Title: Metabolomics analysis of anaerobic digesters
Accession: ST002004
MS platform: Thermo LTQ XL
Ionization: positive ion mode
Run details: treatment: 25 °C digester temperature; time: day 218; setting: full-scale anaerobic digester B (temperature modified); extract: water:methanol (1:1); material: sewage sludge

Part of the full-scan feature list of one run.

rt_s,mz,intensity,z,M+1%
418,200.237,1.1e5,1,16
418,88.075,8.4e4,-,-
418,164.113,2.6e4,-,-
418,274.267,1.7e4,-,-
418,260.258,1.7e4,-,-
418,262.201,1.5e4,-,-
418,344.167,9.1e3,-,-
419,74.096,6.6e4,-,-
420,373.350,1.1e4,-,-
420,411.321,9.9e3,-,-
421,60.044,4.0e5,-,-
423,186.221,6.8e4,1,14
423,165.109,6.5e4,-,-
423,171.149,5.3e4,-,-
423,114.091,1.6e4,-,-
423,164.079,8.6e3,-,-
424,123.091,2.4e5,-,-
424,287.116,6.4e4,-,-
424,231.245,8.2e3,-,-
425,60.044,3.9e5,-,-
425,64.015,2.1e5,-,-
425,334.295,1.0e5,1,20
425,74.096,5.9e4,-,-
426,146.094,1.3e4,-,-
426,392.254,9.3e3,-,-
427,438.378,1.3e4,-,-
427,286.106,1.0e4,-,-
427,352.165,1.0e4,-,-
427,197.164,8.4e3,-,-
428,288.253,7.6e4,-,-
428,629.314,1.1e4,-,-
428,391.283,9.5e3,-,-
429,131.162,1.1e4,-,-
429,202.216,8.2e3,-,-
429,194.741,7.9e3,-,-
430,608.383,1.7e4,-,-
430,191.129,9.9e3,-,-
431,165.109,6.0e4,1,14
431,164.115,1.6e4,-,-
431,376.226,1.2e4,-,-
431,207.158,8.0e3,-,-
432,319.115,2.2e4,-,-
432,59.059,1.5e4,-,-
432,289.256,1.4e4,-,-
433,60.044,2.7e5,-,-
433,359.222,1.3e4,-,-
434,130.158,2.7e5,1,5
434,297.126,1.4e4,-,-
434,69.044,1.2e4,-,-
436,60.044,4.1e5,-,-
436,79.989,3.2e5,-,-
437,181.028,4.4e4,-,-
437,280.173,1.7e4,-,-
437,146.980,1.1e4,-,-
439,738.568,5.3e4,1,25
439,118.086,1.7e4,-,-
439,720.466,1.4e4,-,-
439,325.072,1.4e4,-,-
439,279.158,1.3e4,-,-
439,526.430,1.0e4,-,-
439,701.515,1.0e4,-,-
440,698.987,2.6e4,-,-
440,95.023,8.5e3,-,-
440,79.989,3.3e5,-,-
440,340.259,9.1e4,-,-
440,652.411,2.0e4,-,-
440,146.094,1.9e4,-,-
441,717.466,3.6e5,1,34
441,329.149,1.5e4,-,-
441,81.044,1.4e4,-,-
442,361.228,4.7e4,2,43
442,298.185,2.2e4,-,-
442,399.357,2.2e4,-,-
442,350.207,1.9e4,-,-
442,114.091,1.5e4,-,-
443,753.434,4.6e4,1,56
443,458.347,4.0e4,-,-
443,340.761,2.7e4,-,-
443,359.243,1.9e4,-,-
443,268.096,1.9e4,-,-
443,698.484,1.6e4,-,-
443,274.237,1.3e4,-,-
443,780.455,1.3e4,-,-
443,326.067,1.2e4,-,-
443,66.150,1.0e4,-,-
443,286.106,1.0e4,-,-
444,265.154,4.4e4,-,-
444,378.238,2.0e4,-,-
444,286.118,1.9e4,-,-
444,286.120,1.2e4,-,-
444,398.002,1.0e4,-,-
444,408.249,9.8e3,-,-
444,194.740,9.2e3,-,-
445,120.966,1.7e4,-,-
446,171.148,5.8e4,-,-
447,60.044,3.7e5,-,-
447,287.116,9.0e4,-,-
447,165.109,6.9e4,-,-
447,358.269,3.4e4,-,-
447,325.072,1.3e4,-,-
449,123.091,3.8e5,-,-
449,105.042,9.1e3,-,-
450,60.044,3.8e5,-,-
450,391.284,1.0e4,-,-
450,382.028,9.3e3,-,-
451,279.170,1.0e5,-,-
451,192.141,2.7e4,-,-
451,755.431,1.7e4,-,-
451,262.201,1.5e4,-,-
451,242.211,1.5e4,-,-
451,362.210,9.7e3,-,-
451,438.378,8.8e3,-,-
452,737.564,1.4e5,-,-
452,81.987,2.0e4,-,-
452,378.321,2.0e4,-,-
452,197.164,1.4e4,-,-
452,739.572,1.1e4,-,-
453,64.015,2.4e5,-,-
453,155.154,3.1e4,-,-
453,247.209,2.0e4,-,-
453,696.437,1.3e4,-,-
453,319.115,1.2e4,-,-
454,79.989,3.7e5,-,-
454,507.327,1.5e4,-,-
454,590.423,1.0e4,-,-
454,359.243,9.5e3,-,-
455,60.044,3.9e5,-,-
455,124.086,1.3e4,-,-
455,443.322,8.5e3,-,-
456,289.097,2.8e4,-,-
456,286.119,1.6e4,-,-
456,318.181,1.6e4,-,-
456,419.276,2.0e4,-,-
456,268.097,1.6e4,-,-
456,286.106,1.4e4,-,-
456,166.113,1.0e4,-,-
456,328.320,8.9e3,-,-
457,112.895,1.9e4,-,-
458,74.096,6.2e4,-,-
459,165.109,9.5e4,-,-
459,122.096,2.6e4,-,-
459,364.223,8.0e3,-,-
459,164.119,7.9e3,-,-
460,161.107,2.4e4,-,-
460,144.080,1.8e4,-,-
462,79.989,3.7e5,-,-
462,344.254,4.9e4,-,-
462,217.104,8.1e3,-,-
463,171.148,5.3e4,-,-
463,96.921,1.1e4,-,-
463,164.140,8.4e3,-,-
464,60.044,3.5e5,-,-
464,246.206,1.7e5,-,-
464,379.248,1.6e4,-,-
464,336.191,1.2e4,-,-
464,232.190,9.8e3,-,-
464,281.116,8.7e3,-,-
464,287.116,9.5e4,-,-
464,207.159,1.1e4,-,-
465,164.116,2.3e4,-,-
465,104.992,1.3e4,-,-
465,178.125,1.1e4,-,-
466,567.328,1.1e4,-,-
466,105.042,1.1e4,-,-
466,362.210,9.6e3,-,-
466,391.284,8.9e3,-,-
467,69.044,1.0e4,-,-
467,166.113,9.8e3,-,-
467,189.032,9.8e3,-,-
467,167.109,8.9e3,-,-
469,114.091,1.8e4,-,-
469,286.106,1.6e4,-,-
469,330.336,1.1e4,-,-
470,286.121,1.6e4,-,-
470,356.352,9.1e3,-,-
470,194.117,8.5e3,-,-
470,146.099,8.4e3,-,-
470,60.045,8.0e3,-,-
471,265.154,2.8e4,-,-
471,401.261,1.6e4,-,-
471,429.306,1.1e4,-,-
471,160.107,1.1e4,-,-
471,60.057,8.4e3,-,-
472,263.142,4.1e4,-,-
472,101.073,9.4e3,-,-
473,60.044,3.9e5,1,2
473,295.165,3.4e4,-,-
473,411.726,1.4e4,-,-
473,146.093,1.2e4,-,-
473,164.079,9.0e3,-,-
473,82.970,8.5e3,-,-
473,165.109,1.5e5,-,-
473,164.120,9.1e3,-,-
475,180.138,5.6e4,-,-
475,164.107,5.0e4,-,-
475,199.180,1.3e4,-,-
475,182.031,8.7e3,-,-
476,286.108,1.6e4,-,-
476,435.250,9.8e3,-,-
477,79.989,3.8e5,-,-
477,178.122,2.0e4,-,-
477,111.091,1.3e4,-,-
478,267.133,1.8e4,-,-
478,266.157,1.6e4,-,-
478,325.072,1.3e4,-,-
478,171.068,8.0e3,-,-
478,172.152,7.9e3,-,-
479,300.289,2.9e4,-,-
479,120.966,2.5e4,-,-
479,253.085,1.9e4,-,-
479,475.325,1.5e4,-,-
480,472.315,5.4e4,-,-
480,483.312,1.8e4,-,-
480,423.275,1.6e4,-,-
480,380.217,9.1e3,-,-
480,398.002,7.9e3,-,-
480,433.739,7.8e3,-,-
481,453.342,9.4e4,2,38
481,86.096,8.5e3,-,-
481,124.087,8.2e3,-,-
483,268.097,2.2e4,-,-
483,445.301,1.1e4,-,-
483,79.989,3.7e5,-,-
483,287.116,1.0e5,-,-
483,472.817,3.7e4,-,-
483,81.987,2.6e4,-,-
483,109.076,2.2e4,-,-
483,138.091,1.3e4,-,-
483,104.107,9.3e3,-,-
483,66.150,8.4e3,-,-
484,202.180,3.7e4,-,-
484,454.346,1.3e4,-,-
484,415.291,1.1e4,-,-
484,459.350,8.5e3,-,-
485,136.940,3.4e4,-,-
485,281.149,1.1e4,-,-
486,100.112,8.7e3,-,-
487,316.222,3.2e4,-,-
487,364.091,8.4e3,-,-
488,64.015,2.8e5,-,-
488,164.107,4.3e4,-,-
488,164.104,3.2e4,-,-
488,366.202,2.4e4,-,-
488,81.987,2.1e4,-,-
488,500.380,8.8e3,-,-
489,268.103,1.7e4,-,-
490,441.307,9.3e3,-,-
491,287.116,9.8e4,-,-
491,330.238,3.8e4,-,-
491,346.233,2.9e4,-,-
491,445.287,1.5e4,2,51
491,260.222,1.2e4,-,-
491,393.213,1.1e4,-,-
491,289.113,9.3e3,-,-
492,60.044,3.7e5,-,-
492,64.015,2.7e5,-,-
492,200.139,2.4e4,-,-
492,82.970,9.7e3,-,-
492,480.279,9.2e3,-,-
492,194.738,8.9e3,-,-
492,150.094,8.3e3,-,-
492,356.351,8.3e3,-,-
492,281.189,8.1e3,-,-
492,263.142,7.9e3,-,-
492,237.123,3.8e4,-,-
492,95.060,1.1e4,-,-
493,114.091,1.5e4,-,-
493,335.037,1.4e4,-,-
493,355.024,1.1e4,-,-
493,503.375,9.5e3,-,-
494,350.068,6.7e4,-,-
494,358.367,1.3e4,-,-
494,458.296,8.5e3,-,-
496,467.300,1.4e4,-,-
496,330.336,7.8e3,-,-
497,333.042,1.1e5,-,-
497,118.086,9.6e4,-,-
497,286.106,1.5e4,-,-
497,114.091,1.4e4,-,-
498,64.015,2.7e5,1,2
498,287.116,9.9e4,-,-
498,267.134,9.8e3,-,-
499,60.044,3.2e5,-,-
499,165.109,1.5e5,-,-
499,286.119,2.8e4,-,-
499,126.127,9.9e3,-,-
499,79.990,8.3e3,-,-
500,231.170,4.0e5,1,6
500,74.096,9.2e4,-,-
500,370.998,1.9e4,-,-
500,378.321,1.0e4,-,-
500,87.091,1.0e4,-,-
500,128.081,8.6e3,-,-
501,326.065,1.5e4,-,-
501,350.207,1.3e4,-,-
501,293.127,9.3e3,-,-
502,164.049,1.0e4,-,-
502,309.096,8.3e3,-,-
503,64.015,2.8e5,-,-
503,273.030,1.0e4,-,-
504,81.987,1.9e4,-,-
504,263.139,1.2e4,-,-
504,164.079,1.1e4,-,-
504,401.275,1.1e4,-,-
504,164.140,9.9e3,-,-
505,140.001,1.2e5,-,-
505,249.126,1.8e4,-,-
505,685.485,8.8e3,-,-
506,120.966,3.4e4,-,-
506,164.118,2.0e4,-,-
507,60.044,3.7e5,-,-
507,164.113,4.5e4,-,-
507,268.097,1.8e4,-,-
507,281.149,9.0e3,-,-
507,242.087,8.8e3,-,-
507,146.980,8.7e3,-,-
507,83.060,8.3e3,-,-
508,164.114,3.0e4,-,-
508,178.125,2.0e4,-,-
508,109.075,1.8e4,-,-
508,364.091,9.8e3,-,-
508,188.070,9.6e3,-,-
508,164.119,9.3e3,-,-
508,263.178,9.2e3,-,-
509,325.072,1.8e4,-,-
509,235.074,4.8e4,-,-
509,205.097,3.8e4,-,-
509,107.055,1.1e4,-,-
509,166.113,9.8e3,-,-
510,336.191,1.1e4,-,-
510,60.057,1.1e4,-,-
510,334.045,9.4e3,-,-
511,112.895,1.3e4,-,-
511,303.210,7.9e3,-,-
513,123.089,2.2e4,-,-
513,146.093,1.7e4,-,-
513,309.098,1.1e4,-,-
514,287.116,1.2e5,-,-
514,302.207,5.0e4,-,-
514,59.061,3.2e4,-,-
514,167.089,2.2e4,-,-
514,60.057,1.8e4,-,-
514,330.042,1.7e4,-,-
514,109.076,1.1e4,-,-
514,105.042,1.1e4,-,-
514,155.154,1.0e4,-,-
515,229.154,1.8e4,-,-
516,332.217,3.7e4,-,-
516,120.080,1.2e4,-,-
517,223.107,1.6e4,-,-
518,166.086,3.6e5,-,-
518,123.094,1.0e4,-,-
518,130.098,9.5e3,-,-
519,60.044,3.5e5,-,-
519,316.223,5.1e4,1,14
519,333.221,1.1e4,-,-
520,126.021,4.1e4,-,-
520,306.263,1.1e4,-,-
521,130.097,1.6e4,-,-
521,81.044,8.7e3,-,-
521,254.156,8.4e3,-,-
522,64.015,3.6e5,-,-
522,348.289,1.0e4,-,-
526,217.154,8.5e4,-,-
526,165.109,7.6e4,-,-
526,387.259,1.1e4,-,-
526,503.375,9.6e3,-,-
527,153.089,4.4e4,-,-
527,286.119,3.1e4,-,-
527,200.139,1.5e4,-,-
527,499.384,9.9e3,-,-
527,701.494,8.4e3,-,-
527,60.349,8.1e3,-,-
528,318.202,2.9e4,-,-
528,325.072,2.2e4,-,-
528,153.032,1.7e4,-,-
528,326.067,1.4e4,-,-
528,413.275,9.2e3,-,-
528,456.350,8.3e3,-,-
528,64.015,3.4e5,-,-
528,200.025,1.3e4,-,-
528,345.212,1.3e4,-,-
528,187.036,1.1e4,-,-
529,524.306,7.8e3,-,-
530,60.055,2.6e4,-,-
530,325.072,2.2e4,-,-
530,60.057,9.7e3,-,-
530,342.238,8.8e3,-,-
531,64.015,3.7e5,-,-
531,143.048,1.5e4,-,-
531,316.985,8.4e3,-,-
532,192.141,5.2e4,-,-
532,280.129,1.4e4,-,-
533,268.097,2.8e4,-,-
533,373.244,2.3e4,-,-
533,98.975,1.1e4,-,-
534,237.123,2.5e4,-,-
534,96.921,1.2e4,-,-
535,165.109,7.1e4,-,-
535,86.096,5.6e4,-,-
